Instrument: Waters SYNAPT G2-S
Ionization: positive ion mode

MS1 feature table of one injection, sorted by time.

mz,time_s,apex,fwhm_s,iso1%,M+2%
190.908,865,3.0e2,7,-,-
268.847,865,3.0e2,6,-,-
385.181,865,2.7e2,12,-,-
561.247,865,2.5e2,20,-,-
745.565,866,4.7e2,46,71,-
230.138,866,4.5e2,10,-,-
90.970,866,4.5e2,14,-,-
627.240,866,4.3e2,18,-,-
703.570,866,4.2e2,21,-,-
106.943,866,4.1e2,10,-,-
759.579,866,3.6e2,11,-,-
637.428,866,3.5e2,11,-,-
757.572,866,3.4e2,10,-,-
435.205,866,3.4e2,13,-,-
701.437,866,3.0e2,12,-,-
479.279,868,4.5e2,16,-,-
613.080,868,4.3e2,21,-,-
336.839,868,4.0e2,11,-,-
570.442,868,3.7e2,23,-,-
354.289,871,4.4e2,30,-,-
156.035,873,4.1e2,13,-,-
273.166,873,2.9e2,22,-,-
280.909,875,4.8e2,11,-,-
145.974,875,4.3e2,6,-,-
143.990,877,5.1e2,9,-,-
503.214,877,4.8e2,11,-,-
99.952,877,4.3e2,10,-,-
88.995,877,3.7e2,8,-,-
286.925,877,3.3e2,9,-,-
313.908,877,2.6e2,16,-,-
215.899,879,3.2e2,13,-,-
98.980,879,2.6e2,14,-,-
272.878,884,3.6e2,16,-,-
192.933,884,3.4e2,9,-,-
105.997,888,3.0e2,14,-,-
